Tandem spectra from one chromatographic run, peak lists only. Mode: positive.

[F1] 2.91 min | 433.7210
peaks = [(365.194, 28), (358.207, 26), (325.182, 30), (244.165, 36), (243.132, 34), (231.097, 59), (229.120, 24), (215.140, 55), (203.103, 100), (202.082, 39), (201.124, 36), (189.124, 36), (187.145, 52), (187.110, 41), (173.130, 85), (159.093, 36), (156.078, 24), (143.120, 35), (140.072, 26), (110.076, 32), (102.059, 28), (86.103, 31)]

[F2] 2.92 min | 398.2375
peaks = [(384.190, 16), (342.163, 9), (341.181, 8), (229.157, 16), (227.175, 28), (227.104, 13), (226.119, 7), (213.124, 8), (201.122, 9), (200.185, 11), (199.181, 100), (197.129, 8), (187.109, 10), (185.166, 7), (175.121, 49), (169.100, 18), (157.135, 7), (156.080, 9), (141.104, 25), (116.074, 7), (110.075, 12), (86.102, 27)]

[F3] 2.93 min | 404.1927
peaks = [(246.095, 3), (245.093, 27), (230.130, 5), (212.130, 3), (203.083, 9), (201.126, 3), (187.088, 11), (170.062, 13), (160.097, 12), (159.094, 100), (144.083, 36), (143.082, 2), (142.068, 2), (132.083, 23), (130.068, 12), (129.106, 3), (127.091, 3), (120.086, 4), (115.091, 4), (110.074, 4), (102.060, 3), (86.101, 4)]

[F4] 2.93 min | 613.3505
peaks = [(613.353, 33), (501.275, 27), (500.269, 100), (407.264, 19), (403.214, 34), (395.226, 17), (368.153, 14), (345.176, 57), (308.193, 16), (299.134, 14), (298.177, 13), (294.180, 27), (243.133, 12), (229.154, 21), (226.120, 20), (211.144, 80), (197.128, 56), (195.113, 13), (187.107, 25), (183.150, 87), (169.134, 20), (169.098, 20)]

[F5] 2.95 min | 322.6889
peaks = [(303.175, 27), (286.151, 26), (232.141, 25), (229.120, 33), (215.114, 48), (201.124, 100), (198.089, 15), (193.053, 13), (183.113, 29), (175.120, 44), (173.093, 23), (172.109, 12), (158.096, 46), (156.079, 12), (147.115, 14), (130.099, 11), (120.083, 12), (116.073, 25), (112.091, 12), (110.075, 15), (86.103, 27), (84.087, 16)]

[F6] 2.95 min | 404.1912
peaks = [(245.092, 30), (230.133, 5), (203.083, 8), (201.127, 3), (187.089, 6), (170.061, 19), (169.100, 4), (160.096, 9), (159.094, 100), (145.098, 6), (144.083, 29), (142.070, 4), (136.078, 3), (133.087, 3), (132.083, 22), (130.067, 10), (129.106, 4), (116.075, 5), (110.075, 13), (99.061, 4), (86.102, 7), (84.088, 3)]

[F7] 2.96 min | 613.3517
peaks = [(613.352, 33), (501.274, 20), (500.271, 100), (407.266, 15), (403.216, 28), (345.175, 31), (308.195, 21), (298.175, 15), (294.179, 23), (230.116, 10), (215.141, 10), (212.149, 12), (211.143, 72), (197.129, 26), (195.114, 13), (187.108, 16), (183.150, 64), (169.135, 23), (169.100, 20), (141.104, 10), (126.060, 10), (86.102, 11)]

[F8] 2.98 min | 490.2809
peaks = [(343.208, 45), (260.123, 30), (255.146, 46), (243.134, 41), (242.150, 32), (242.113, 100), (230.112, 38), (229.155, 24), (229.116, 24), (216.124, 24), (201.127, 25), (197.129, 73), (185.093, 95), (177.103, 30), (175.116, 40), (171.115, 31), (147.080, 21), (143.120, 55), (136.081, 21), (130.091, 35), (120.085, 83), (86.102, 28)]

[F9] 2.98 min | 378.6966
peaks = [(269.159, 26), (265.088, 13), (235.144, 14), (229.117, 10), (217.081, 14), (213.089, 9), (201.124, 45), (200.144, 14), (185.093, 14), (183.114, 26), (175.122, 8), (173.131, 31), (171.076, 12), (156.078, 100), (155.123, 12), (150.061, 14), (136.078, 41), (131.085, 13), (129.107, 15), (120.085, 21), (110.075, 43), (86.101, 28)]

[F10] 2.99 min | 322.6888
peaks = [(255.147, 26), (244.162, 18), (201.125, 20), (188.068, 23), (183.149, 22), (175.121, 43), (171.115, 21), (156.079, 30), (155.083, 20), (147.113, 23), (144.125, 20), (143.120, 62), (141.107, 18), (136.079, 25), (129.107, 77), (127.090, 32), (120.084, 32), (116.073, 23), (110.076, 76), (86.101, 100), (84.087, 29), (84.050, 24)]

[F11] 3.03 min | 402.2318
peaks = [(215.141, 14), (215.102, 22), (201.122, 8), (199.110, 11), (199.078, 11), (198.078, 50), (188.072, 9), (187.111, 15), (186.125, 11), (173.097, 17), (171.115, 22), (159.116, 10), (152.073, 60), (143.120, 100), (136.079, 13), (127.088, 12), (120.085, 12), (116.076, 14), (110.075, 27), (87.060, 10), (86.102, 26), (84.085, 8)]

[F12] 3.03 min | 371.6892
peaks = [(316.149, 6), (298.137, 8), (269.159, 17), (251.151, 5), (213.096, 3), (203.067, 5), (201.125, 5), (185.131, 5), (183.115, 4), (175.120, 4), (173.128, 6), (159.079, 11), (157.135, 14), (157.083, 8), (156.078, 100), (147.116, 3), (143.121, 3), (131.084, 45), (129.104, 8), (116.071, 3), (110.076, 51), (86.102, 15)]

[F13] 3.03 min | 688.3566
peaks = [(541.308, 21), (375.203, 18), (371.199, 21), (343.188, 17), (342.173, 23), (314.179, 38), (311.168, 23), (296.196, 54), (244.166, 100), (244.094, 19), (243.133, 80), (243.111, 51), (230.112, 19), (229.157, 47), (228.132, 26), (226.120, 19), (215.138, 57), (201.124, 40), (201.092, 21), (197.130, 17), (187.110, 17), (129.104, 38)]

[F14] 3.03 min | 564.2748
peaks = [(390.218, 31), (319.141, 34), (291.144, 31), (259.143, 35), (231.152, 32), (217.085, 33), (213.085, 27), (201.090, 33), (197.130, 49), (187.107, 53), (185.094, 36), (177.101, 63), (173.131, 41), (159.113, 65), (159.081, 28), (156.078, 40), (147.081, 100), (136.079, 70), (130.053, 36), (120.083, 48), (116.075, 49), (110.075, 74)]

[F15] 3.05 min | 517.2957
peaks = [(310.173, 17), (287.133, 49), (279.132, 63), (269.124, 74), (252.099, 19), (243.135, 31), (242.151, 28), (228.135, 27), (215.138, 27), (213.125, 34), (211.145, 22), (201.124, 54), (200.141, 56), (198.087, 24), (195.113, 15), (187.089, 15), (186.089, 91), (173.130, 100), (169.063, 33), (155.120, 21), (129.105, 17), (86.102, 21)]

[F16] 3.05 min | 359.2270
peaks = [(242.150, 18), (229.119, 24), (215.139, 19), (201.121, 18), (197.128, 53), (183.150, 21), (183.114, 72), (175.119, 21), (172.116, 20), (156.106, 20), (143.121, 59), (138.094, 33), (130.105, 20), (129.106, 92), (129.067, 18), (120.085, 31), (110.077, 58), (102.058, 53), (86.102, 100), (84.086, 48), (84.050, 44), (83.066, 21)]

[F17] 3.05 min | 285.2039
peaks = [(245.170, 10), (244.167, 100), (226.158, 13), (213.159, 11), (209.135, 11), (200.139, 13), (199.184, 10), (185.167, 11), (183.152, 12), (178.132, 14), (175.120, 24), (159.098, 14), (156.078, 21), (147.114, 57), (143.120, 16), (140.085, 13), (138.069, 10), (130.089, 41), (129.105, 48), (110.076, 51), (86.102, 16), (84.086, 39)]

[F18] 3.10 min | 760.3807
peaks = [(760.381, 54), (614.320, 44), (597.274, 16), (528.228, 17), (502.227, 21), (501.230, 100), (484.208, 34), (473.232, 27), (389.149, 25), (388.145, 43), (373.244, 22), (357.176, 23), (260.159, 21), (244.132, 19), (244.096, 17), (243.136, 21), (230.076, 17), (229.157, 16), (228.142, 15), (215.142, 15), (187.111, 23), (147.079, 29)]

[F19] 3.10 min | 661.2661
peaks = [(430.189, 27), (388.095, 100), (343.197, 43), (273.070, 41), (245.111, 46), (244.133, 27), (243.132, 36), (231.064, 71), (230.078, 28), (229.155, 42), (228.133, 32), (216.098, 29), (215.138, 38), (213.087, 43), (211.144, 35), (203.070, 41), (201.124, 75), (187.106, 35), (158.048, 53), (157.138, 27), (129.107, 28), (86.102, 33)]

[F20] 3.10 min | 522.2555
peaks = [(310.174, 14), (279.135, 30), (229.160, 13), (217.118, 100), (217.083, 12), (215.138, 17), (213.124, 28), (201.122, 13), (197.129, 12), (187.109, 21), (185.092, 17), (183.114, 16), (136.077, 28), (130.091, 16), (130.061, 16), (129.104, 34), (127.088, 14), (121.086, 12), (120.084, 67), (110.074, 12), (86.101, 16), (84.088, 18)]

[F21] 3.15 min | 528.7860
peaks = [(509.308, 18), (343.159, 23), (315.166, 16), (302.132, 21), (299.169, 17), (272.159, 21), (251.121, 19), (242.152, 15), (231.095, 27), (230.152, 35), (230.078, 86), (229.154, 89), (215.139, 35), (211.144, 27), (203.104, 16), (202.082, 16), (201.122, 17), (197.132, 15), (187.109, 100), (183.152, 15), (129.105, 28), (86.101, 20)]

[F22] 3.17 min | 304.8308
peaks = [(258.143, 16), (251.150, 16), (238.142, 10), (237.134, 37), (223.154, 21), (220.112, 25), (209.138, 15), (188.072, 55), (178.136, 20), (175.121, 9), (166.063, 31), (164.120, 12), (159.090, 10), (156.079, 13), (147.114, 11), (146.065, 17), (130.090, 28), (129.106, 33), (116.076, 10), (110.076, 100), (86.102, 11), (84.087, 24)]

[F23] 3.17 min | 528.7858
peaks = [(343.161, 11), (342.203, 11), (324.227, 28), (317.181, 40), (300.191, 14), (231.097, 22), (230.152, 28), (230.077, 58), (229.155, 92), (217.118, 41), (215.140, 30), (213.160, 12), (212.148, 15), (211.145, 100), (204.098, 16), (202.083, 11), (201.124, 11), (187.109, 54), (183.150, 51), (171.113, 15), (147.078, 12), (129.106, 23)]

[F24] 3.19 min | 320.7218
peaks = [(303.177, 40), (245.113, 34), (244.166, 91), (232.140, 20), (229.117, 31), (227.177, 43), (215.117, 44), (201.124, 100), (199.181, 60), (183.115, 27), (175.120, 68), (158.094, 20), (156.079, 33), (147.115, 63), (146.099, 24), (143.120, 47), (130.091, 21), (129.105, 68), (120.084, 37), (110.076, 64), (86.102, 64), (84.087, 24)]

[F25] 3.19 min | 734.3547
peaks = [(734.347, 38), (732.382, 34), (617.273, 49), (599.268, 37), (504.194, 96), (486.183, 100), (468.175, 67), (445.226, 46), (415.143, 96), (397.135, 70), (379.202, 39), (378.200, 66), (375.154, 39), (314.094, 41), (286.108, 45), (258.109, 34), (257.122, 35), (244.132, 48), (242.116, 50), (215.140, 34), (213.087, 42), (197.130, 64)]

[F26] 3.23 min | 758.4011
peaks = [(758.407, 66), (756.384, 20), (741.387, 13), (669.358, 28), (581.296, 19), (528.226, 13), (516.258, 19), (499.255, 15), (427.248, 34), (403.197, 18), (382.212, 13), (371.188, 14), (356.213, 46), (314.147, 41), (269.162, 16), (244.132, 25), (243.136, 100), (243.108, 27), (242.154, 22), (217.116, 16), (215.141, 32), (183.116, 14)]

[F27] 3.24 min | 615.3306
peaks = [(442.225, 41), (272.159, 27), (265.121, 26), (247.110, 29), (243.133, 29), (229.154, 33), (229.120, 32), (217.119, 100), (215.140, 47), (213.088, 33), (203.102, 32), (201.125, 42), (197.130, 27), (187.108, 25), (171.116, 35), (156.080, 22), (143.120, 32), (136.078, 21), (129.105, 40), (110.075, 32), (102.060, 20), (86.103, 23)]

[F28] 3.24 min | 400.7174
peaks = [(299.134, 22), (286.174, 15), (281.126, 25), (244.168, 34), (229.154, 14), (216.145, 14), (215.139, 100), (211.146, 28), (201.124, 46), (199.180, 14), (187.111, 21), (183.149, 43), (171.116, 17), (170.094, 39), (156.079, 22), (147.115, 16), (143.121, 19), (129.105, 55), (124.089, 16), (110.074, 35), (86.102, 24), (84.087, 14)]

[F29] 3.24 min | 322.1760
peaks = [(303.186, 12), (255.141, 13), (244.167, 27), (242.200, 14), (229.120, 27), (226.154, 12), (215.115, 20), (201.126, 25), (195.086, 13), (186.125, 13), (175.118, 31), (166.090, 32), (166.064, 14), (156.079, 18), (155.124, 21), (147.114, 27), (143.122, 33), (136.080, 21), (129.105, 100), (120.085, 75), (110.075, 70), (86.102, 40)]

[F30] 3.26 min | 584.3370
peaks = [(356.192, 15), (326.176, 11), (309.144, 14), (242.152, 23), (230.157, 16), (229.156, 100), (228.133, 15), (215.139, 20), (201.124, 16), (200.142, 12), (199.180, 13), (197.131, 11), (187.108, 17), (186.089, 18), (183.150, 13), (171.115, 33), (156.082, 12), (155.085, 15), (143.122, 23), (143.085, 14), (141.070, 11), (86.102, 12)]

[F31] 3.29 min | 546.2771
peaks = [(300.155, 32), (272.162, 53), (244.131, 33), (243.137, 37), (230.127, 36), (229.156, 69), (229.121, 72), (228.134, 41), (215.140, 100), (201.123, 96), (199.181, 35), (197.130, 63), (187.145, 39), (187.109, 48), (187.073, 71), (183.116, 43), (169.137, 38), (159.079, 55), (143.121, 38), (120.085, 36), (102.058, 31), (86.102, 48)]

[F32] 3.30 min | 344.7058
peaks = [(245.169, 11), (244.165, 69), (230.157, 27), (229.155, 100), (226.157, 11), (215.139, 15), (199.180, 10), (188.148, 7), (187.145, 66), (175.119, 11), (173.129, 9), (169.133, 8), (147.115, 30), (143.122, 7), (136.078, 8), (130.090, 10), (129.105, 20), (120.083, 9), (116.075, 7), (110.075, 24), (104.057, 9), (86.102, 21)]

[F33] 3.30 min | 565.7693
peaks = [(529.140, 28), (511.123, 38), (481.107, 21), (430.155, 32), (427.101, 28), (421.170, 23), (409.081, 29), (315.133, 22), (302.098, 100), (279.133, 68), (265.154, 36), (263.105, 29), (245.073, 21), (244.095, 19), (235.109, 46), (214.117, 22), (201.125, 69), (189.124, 82), (187.073, 47), (143.122, 27), (120.084, 25), (86.103, 31)]

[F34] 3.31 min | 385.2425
peaks = [(272.167, 9), (215.143, 12), (211.149, 7), (187.108, 7), (183.151, 10), (175.121, 9), (173.131, 6), (171.114, 13), (159.093, 9), (157.103, 9), (156.076, 10), (147.115, 9), (143.120, 100), (136.078, 9), (130.089, 7), (129.104, 36), (116.073, 16), (115.088, 7), (112.088, 7), (110.076, 44), (86.102, 29), (84.086, 14)]

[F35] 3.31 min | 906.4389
peaks = [(906.447, 100), (904.475, 21), (788.389, 15), (787.383, 22), (706.327, 11), (675.307, 11), (674.299, 20), (657.287, 10), (656.284, 14), (638.273, 12), (635.290, 13), (631.289, 11), (587.296, 10), (559.303, 13), (546.256, 12), (545.264, 15), (527.254, 10), (473.224, 12), (416.175, 32), (357.172, 12), (229.155, 17), (201.125, 12)]

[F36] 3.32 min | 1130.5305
peaks = [(1130.531, 100), (1128.585, 3), (1056.498, 8), (1055.502, 10), (943.437, 5), (942.420, 6), (924.404, 3), (872.404, 3), (871.370, 10), (732.361, 3), (685.318, 3), (645.353, 3), (629.282, 3), (628.296, 8), (603.300, 3), (602.313, 8), (599.335, 2), (529.226, 4), (527.320, 4), (527.280, 2), (503.230, 5), (373.243, 2)]

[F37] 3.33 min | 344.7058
peaks = [(244.165, 32), (233.149, 13), (230.154, 13), (229.156, 46), (226.157, 7), (215.139, 12), (188.148, 9), (187.145, 100), (183.149, 8), (175.120, 9), (169.137, 6), (158.093, 5), (156.077, 10), (147.114, 10), (143.121, 8), (142.125, 8), (132.105, 5), (130.089, 6), (129.105, 15), (120.085, 11), (110.075, 13), (86.102, 14)]

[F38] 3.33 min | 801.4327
peaks = [(801.432, 23), (600.343, 33), (599.338, 100), (581.323, 20), (571.343, 16), (529.303, 17), (528.303, 44), (510.288, 19), (500.309, 17), (487.255, 15), (486.255, 45), (468.241, 23), (441.232, 15), (416.218, 15), (415.218, 64), (397.204, 40), (362.137, 17), (357.210, 19), (314.170, 18), (286.175, 19), (274.136, 16), (203.104, 38)]

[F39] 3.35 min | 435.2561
peaks = [(431.260, 25), (340.183, 23), (329.181, 32), (319.180, 11), (318.176, 35), (301.150, 20), (227.103, 43), (219.079, 11), (217.135, 11), (215.138, 11), (213.159, 27), (204.136, 15), (201.126, 12), (199.108, 27), (186.169, 14), (185.166, 100), (173.131, 11), (156.080, 17), (155.085, 17), (129.105, 34), (120.083, 17), (86.102, 28)]

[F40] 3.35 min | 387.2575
peaks = [(245.128, 22), (199.113, 21), (183.149, 23), (175.120, 39), (173.130, 27), (171.113, 17), (170.061, 29), (159.093, 37), (158.091, 30), (157.068, 18), (156.080, 49), (143.120, 73), (136.078, 22), (129.107, 78), (120.085, 35), (116.073, 30), (112.090, 27), (110.076, 100), (102.056, 20), (86.102, 76), (84.086, 24), (84.050, 24)]

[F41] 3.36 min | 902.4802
peaks = [(902.484, 27), (601.343, 8), (600.342, 37), (599.339, 100), (582.338, 10), (581.329, 17), (571.346, 14), (529.304, 7), (528.300, 36), (510.290, 12), (500.307, 7), (487.258, 8), (486.252, 30), (468.241, 16), (416.218, 9), (415.218, 32), (397.209, 20), (376.188, 9), (375.185, 43), (357.211, 9), (305.153, 10), (304.148, 46)]

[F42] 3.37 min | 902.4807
peaks = [(902.484, 31), (600.343, 30), (599.339, 100), (581.326, 23), (571.344, 8), (529.304, 11), (528.301, 29), (510.296, 9), (500.312, 9), (487.260, 7), (486.252, 27), (468.242, 13), (416.221, 8), (415.219, 28), (397.204, 18), (376.189, 11), (375.185, 48), (344.179, 8), (314.174, 7), (304.148, 49), (286.171, 10), (279.171, 10)]

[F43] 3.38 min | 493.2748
peaks = [(493.278, 100), (464.251, 5), (450.237, 4), (322.084, 4), (279.133, 9), (265.085, 8), (241.083, 16), (237.124, 5), (229.155, 24), (229.120, 6), (219.059, 7), (215.139, 6), (214.194, 4), (201.126, 5), (199.071, 4), (187.110, 4), (178.033, 8), (173.131, 4), (136.081, 4), (130.054, 4), (129.105, 5), (120.084, 4)]

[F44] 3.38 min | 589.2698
peaks = [(587.408, 11), (587.331, 30), (587.284, 12), (586.362, 9), (345.143, 10), (284.200, 12), (246.141, 9), (245.116, 11), (229.153, 23), (229.118, 23), (228.133, 16), (227.174, 11), (217.119, 15), (215.137, 14), (213.160, 9), (201.126, 20), (187.109, 10), (186.130, 12), (185.131, 84), (171.115, 10), (157.135, 100), (129.105, 16)]

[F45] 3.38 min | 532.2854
peaks = [(530.332, 52), (303.110, 61), (300.156, 56), (285.155, 89), (277.118, 97), (270.183, 84), (263.138, 60), (260.159, 84), (249.123, 55), (243.130, 51), (229.152, 79), (228.136, 48), (215.140, 100), (214.120, 50), (201.123, 65), (199.182, 49), (187.109, 68), (171.116, 74), (147.080, 62), (129.105, 83), (120.085, 69), (86.102, 50)]

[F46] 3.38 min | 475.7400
peaks = [(453.208, 63), (364.173, 66), (297.188, 55), (246.091, 54), (245.184, 78), (231.097, 55), (230.114, 92), (227.111, 85), (217.117, 65), (212.101, 63), (201.126, 55), (200.138, 91), (173.131, 59), (171.148, 77), (159.080, 98), (157.135, 100), (156.079, 86), (147.078, 54), (136.078, 89), (131.086, 77), (110.076, 87), (86.101, 57)]

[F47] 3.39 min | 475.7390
peaks = [(456.280, 19), (453.208, 21), (343.199, 33), (325.184, 56), (315.203, 27), (297.192, 74), (245.188, 59), (230.114, 100), (217.119, 27), (215.138, 30), (212.105, 60), (201.125, 26), (197.130, 33), (187.144, 37), (171.151, 22), (159.078, 39), (156.079, 25), (136.080, 19), (131.084, 51), (129.105, 28), (110.077, 30), (86.102, 36)]

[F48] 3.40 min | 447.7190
peaks = [(308.167, 18), (279.135, 23), (245.132, 31), (244.129, 100), (229.155, 22), (229.122, 20), (215.139, 15), (201.124, 27), (199.181, 17), (195.089, 76), (187.145, 19), (187.111, 20), (178.064, 18), (173.130, 17), (167.094, 23), (155.084, 28), (143.121, 15), (136.079, 21), (129.106, 31), (120.084, 18), (110.076, 43), (86.101, 19)]

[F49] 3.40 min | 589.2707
peaks = [(587.349, 50), (401.220, 21), (358.192, 23), (328.188, 16), (284.198, 24), (270.183, 32), (243.136, 24), (229.154, 77), (229.120, 31), (228.135, 27), (217.116, 18), (215.139, 53), (213.159, 17), (203.102, 18), (200.143, 18), (187.108, 32), (185.165, 24), (185.129, 69), (173.132, 18), (171.114, 20), (157.135, 100), (129.104, 19)]

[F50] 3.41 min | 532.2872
peaks = [(530.322, 45), (300.154, 40), (285.155, 74), (270.181, 53), (263.137, 79), (244.164, 41), (229.152, 73), (228.135, 44), (227.175, 47), (216.100, 52), (215.138, 66), (214.124, 40), (213.089, 37), (201.125, 58), (199.181, 75), (187.148, 37), (185.167, 48), (171.114, 72), (159.093, 100), (147.079, 58), (143.121, 54), (129.104, 45)]

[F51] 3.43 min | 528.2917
peaks = [(415.216, 62), (300.158, 31), (299.172, 58), (284.126, 33), (270.179, 52), (260.159, 63), (245.112, 40), (244.131, 41), (229.152, 78), (228.133, 56), (227.174, 35), (215.141, 46), (211.147, 38), (203.104, 33), (200.140, 34), (199.184, 38), (187.110, 39), (186.088, 44), (183.151, 35), (147.079, 100), (130.054, 35), (129.105, 37)]

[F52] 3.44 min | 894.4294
peaks = [(894.430, 100), (892.428, 4), (891.494, 8), (700.346, 5), (682.352, 5), (652.314, 18), (651.309, 83), (624.323, 5), (623.311, 14), (538.219, 15), (520.214, 8), (516.243, 4), (423.202, 6), (357.207, 6), (309.176, 7), (308.170, 10), (263.144, 5), (244.130, 13), (229.154, 9), (215.144, 5), (213.122, 5), (195.089, 15)]

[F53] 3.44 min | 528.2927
peaks = [(415.215, 93), (300.155, 78), (299.168, 62), (284.125, 41), (245.113, 50), (244.130, 54), (243.135, 41), (229.154, 100), (228.135, 49), (227.176, 63), (215.139, 42), (213.124, 40), (212.103, 38), (211.146, 57), (201.125, 48), (187.110, 49), (186.090, 58), (183.148, 47), (147.079, 76), (130.052, 38), (129.104, 57), (86.102, 40)]

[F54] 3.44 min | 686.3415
peaks = [(684.404, 90), (683.408, 100), (683.355, 46), (500.269, 28), (473.246, 44), (472.236, 68), (458.250, 26), (457.234, 62), (454.261, 29), (440.283, 35), (388.186, 33), (373.208, 66), (345.212, 57), (342.231, 27), (270.181, 25), (260.123, 93), (257.118, 34), (242.115, 28), (230.118, 28), (229.158, 30), (203.105, 60), (187.110, 49)]

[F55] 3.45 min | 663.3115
peaks = [(661.351, 29), (660.370, 28), (630.342, 14), (629.340, 36), (628.339, 100), (535.214, 16), (517.206, 17), (499.192, 12), (460.254, 35), (459.213, 15), (404.174, 13), (386.166, 20), (361.181, 15), (303.126, 21), (285.118, 13), (276.135, 30), (263.141, 16), (230.077, 18), (229.120, 18), (203.104, 18), (202.084, 19), (185.128, 15)]

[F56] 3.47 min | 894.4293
peaks = [(894.429, 100), (892.445, 23), (891.518, 15), (722.298, 15), (653.314, 14), (652.304, 20), (651.310, 100), (635.266, 26), (623.311, 17), (607.266, 14), (538.221, 20), (522.194, 18), (423.198, 15), (383.187, 12), (357.211, 11), (308.171, 17), (245.124, 13), (244.134, 19), (243.138, 11), (229.158, 21), (217.122, 13), (195.090, 13)]

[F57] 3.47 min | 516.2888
peaks = [(371.228, 18), (344.182, 34), (304.131, 19), (286.138, 28), (272.125, 15), (264.142, 15), (263.138, 79), (258.143, 24), (244.130, 100), (243.134, 16), (229.154, 51), (229.119, 43), (227.102, 20), (215.139, 32), (201.124, 50), (201.089, 13), (185.128, 16), (171.113, 14), (159.094, 14), (155.083, 18), (129.106, 20), (110.074, 15)]

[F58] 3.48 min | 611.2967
peaks = [(611.300, 4), (609.327, 4), (522.243, 4), (454.260, 5), (399.222, 10), (371.223, 4), (326.168, 4), (270.180, 9), (245.132, 17), (244.129, 100), (243.136, 4), (229.156, 11), (229.120, 4), (228.135, 4), (215.139, 33), (213.120, 4), (201.125, 4), (187.110, 9), (186.087, 6), (173.132, 4), (155.083, 7), (147.078, 4)]

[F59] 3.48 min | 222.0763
peaks = [(170.062, 2), (164.068, 2), (163.064, 6), (162.056, 100), (148.039, 7), (145.050, 8), (144.047, 72), (135.067, 6), (134.062, 45), (133.056, 3), (130.069, 4), (128.067, 3), (117.057, 14), (116.054, 90), (110.073, 4), (107.054, 7), (106.068, 3), (92.055, 15), (90.047, 2), (89.043, 17), (84.085, 4), (78.041, 3)]

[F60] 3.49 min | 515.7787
peaks = [(371.229, 23), (344.179, 54), (304.133, 21), (286.138, 37), (263.139, 100), (244.130, 67), (243.136, 27), (229.154, 88), (229.120, 46), (228.133, 21), (217.115, 23), (215.138, 35), (201.123, 50), (201.090, 25), (187.146, 27), (187.106, 20), (185.129, 30), (173.095, 22), (171.114, 21), (155.084, 25), (129.106, 29), (86.102, 22)]

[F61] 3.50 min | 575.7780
peaks = [(358.200, 10), (345.153, 9), (330.201, 19), (330.167, 9), (245.133, 17), (244.129, 100), (243.132, 14), (231.101, 14), (229.156, 21), (229.117, 12), (228.133, 8), (215.137, 21), (214.121, 10), (211.142, 16), (201.123, 19), (199.182, 9), (187.109, 11), (183.147, 12), (171.113, 8), (155.082, 11), (147.078, 8), (129.105, 11)]

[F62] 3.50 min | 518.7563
peaks = [(516.305, 24), (286.138, 43), (272.161, 27), (264.141, 22), (263.139, 62), (258.145, 28), (244.131, 100), (243.133, 24), (229.116, 45), (215.138, 46), (211.144, 29), (201.122, 53), (201.090, 29), (185.130, 39), (159.092, 51), (155.083, 48), (147.079, 26), (129.105, 42), (120.083, 31), (116.073, 30), (110.075, 26), (86.102, 37)]

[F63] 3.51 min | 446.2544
peaks = [(383.200, 36), (270.119, 44), (244.129, 35), (243.131, 16), (229.153, 27), (215.137, 25), (214.119, 100), (213.096, 13), (201.124, 22), (197.129, 31), (197.093, 18), (195.088, 38), (187.145, 20), (186.124, 25), (175.120, 14), (169.136, 19), (157.136, 15), (156.079, 38), (136.079, 15), (129.105, 20), (120.084, 20), (110.074, 29)]

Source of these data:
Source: Mus musculus
MS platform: maXis 4G
Study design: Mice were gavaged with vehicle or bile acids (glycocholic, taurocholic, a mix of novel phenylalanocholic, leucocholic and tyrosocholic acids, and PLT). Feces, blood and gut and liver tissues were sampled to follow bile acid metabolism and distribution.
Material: jejunum
Treatment: glycocholic acid gavage
Extract: methanol-water (7:3)
Study: Bile acids gavage experiment
